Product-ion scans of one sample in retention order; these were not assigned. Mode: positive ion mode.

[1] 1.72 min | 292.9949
256.008:4
232.992:66
214.981:70
172.988:100
157.965:5
154.978:73
139.954:3
136.967:4

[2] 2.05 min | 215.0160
215.016:8
172.988:68
157.965:7
154.978:49
139.954:6
70.066:100

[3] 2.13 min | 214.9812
214.981:10
172.988:100
157.965:12
154.978:75
139.954:9
70.066:20

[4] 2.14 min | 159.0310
155.970:3
113.108:8
113.079:4
113.072:4
87.064:8
85.029:4
81.053:3
81.018:100
79.022:89
72.081:12

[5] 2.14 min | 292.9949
256.007:4
232.992:66
214.981:65
172.988:100
157.965:5
154.978:71
139.954:4
136.967:3

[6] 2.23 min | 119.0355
119.037:5
91.055:100

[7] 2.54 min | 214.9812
214.982:8
196.004:3
172.988:100
157.965:12
154.978:73
139.954:7
116.071:22
72.081:13
70.066:5

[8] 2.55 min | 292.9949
256.007:4
232.992:65
232.916:5
232.876:5
214.981:62
214.905:3
172.988:100
157.965:6
155.022:4
154.978:71
139.954:3
137.011:6
136.966:4
118.881:4

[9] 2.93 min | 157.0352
139.087:5
115.087:100
79.022:84
70.066:28

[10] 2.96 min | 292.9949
274.908:3
232.992:64
232.915:20
232.877:9
214.981:58
214.905:15
172.988:100
157.965:5
154.978:60
118.881:14

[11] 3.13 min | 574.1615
306.081:76
291.069:7
174.039:100
159.028:18

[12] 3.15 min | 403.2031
277.138:8
151.073:11
139.073:100
127.073:55

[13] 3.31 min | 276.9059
151.073:28
139.073:100
127.073:47

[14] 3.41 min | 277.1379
277.138:64
151.073:28
139.073:100
127.073:46

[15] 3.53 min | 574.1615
306.081:82
291.070:8
174.039:100
159.028:16

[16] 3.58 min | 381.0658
381.066:37
245.113:100
245.088:5
230.090:21
227.103:4
209.092:4
199.107:4
186.100:42
184.084:4
163.086:5
151.086:3
137.071:8

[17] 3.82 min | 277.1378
277.138:50
151.073:24
139.073:100
127.073:43

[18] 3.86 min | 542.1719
290.086:54
275.075:5
174.039:100
159.028:19

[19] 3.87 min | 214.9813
214.981:10
196.005:4
172.989:100
157.965:11
154.978:71
139.954:9
118.881:5
116.071:30
72.081:15
70.066:12

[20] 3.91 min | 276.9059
234.913:3
151.073:23
139.073:100
127.073:43

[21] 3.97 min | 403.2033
277.138:8
151.073:12
139.073:100
127.073:58

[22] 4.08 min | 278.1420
278.140:91
235.916:4
234.913:5
233.897:3
215.886:19
152.078:15
151.073:20
140.078:51
140.068:10
139.073:100
128.078:16
128.070:9
127.073:52
120.878:7

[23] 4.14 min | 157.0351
129.102:3
115.087:4
112.076:5
100.076:4
98.061:5
86.097:3
84.081:5
83.050:4
79.022:100
72.082:16
70.066:5

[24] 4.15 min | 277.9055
235.916:6
234.914:4
233.898:4
217.940:3
215.887:21
152.078:12
152.068:4
151.073:22
140.078:53
140.068:11
139.073:100
128.078:14
128.070:8
127.073:44
120.878:8

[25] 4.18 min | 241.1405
241.140:27
204.000:4
198.995:17
183.099:86
180.984:100
165.088:9
162.973:15
138.991:5
127.073:25
123.067:4
120.981:21
102.971:24
99.056:4
85.051:5
84.960:82

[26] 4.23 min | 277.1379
277.138:45
234.913:9
216.903:4
151.073:23
139.073:100
127.073:41
120.878:8

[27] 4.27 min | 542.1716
290.086:54
275.075:5
174.039:100
159.028:17

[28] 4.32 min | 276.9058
234.913:14
216.903:7
151.073:21
139.073:100
127.073:41
120.878:12

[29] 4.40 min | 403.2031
277.138:8
151.073:12
139.073:100
127.073:55

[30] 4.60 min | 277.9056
235.915:7
234.913:6
233.896:8
232.101:4
217.939:6
215.887:43
152.076:13
151.073:11
140.078:46
139.073:100
128.076:14
127.073:40
126.908:4
120.879:18
112.144:4
104.071:6
88.040:4
76.029:3

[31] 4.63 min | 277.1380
277.138:23
234.913:16
216.903:11
151.073:20
139.073:100
127.073:37
120.879:17

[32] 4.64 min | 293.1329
274.909:4
232.992:11
232.915:33
232.876:4
214.981:9
214.905:22
172.989:17
167.068:4
155.068:17
154.978:11
139.073:100
127.073:63
118.881:24
97.051:4

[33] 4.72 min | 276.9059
234.913:23
216.936:3
216.903:13
151.073:18
139.073:100
127.073:36
120.879:24

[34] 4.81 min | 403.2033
277.138:8
151.073:12
139.073:100
127.073:57

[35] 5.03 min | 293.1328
232.991:4
232.915:12
214.982:3
214.905:7
172.989:5
155.068:15
154.978:4
139.073:100
127.073:55
118.881:10
97.051:4

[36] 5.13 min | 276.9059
234.913:26
216.903:13
151.073:19
139.073:100
127.073:37
120.879:27

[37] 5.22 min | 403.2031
277.138:7
151.073:11
139.073:100
127.073:58

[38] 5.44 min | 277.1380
277.138:10
234.913:25
216.903:14
169.070:4
151.073:17
145.069:4
144.066:4
139.073:100
139.059:22
138.055:15
127.073:34
127.059:4
126.055:4
120.879:26

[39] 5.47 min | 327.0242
267.021:27
249.010:69
207.018:100
193.002:13
189.007:71
174.991:10
170.996:8
152.989:7
146.997:5
145.017:3
134.979:4

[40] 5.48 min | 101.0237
101.024:24
91.039:8
83.050:4
73.029:100

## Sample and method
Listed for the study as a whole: Fungi, Bacteria, Eukaryota
Preparation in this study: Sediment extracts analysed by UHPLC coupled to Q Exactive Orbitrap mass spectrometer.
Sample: method: UHPLC Q Exactive Orbitrap; material: ocean sediment
Project: Ocean Sediments
Tags: Ocean sediments, marine metabolites
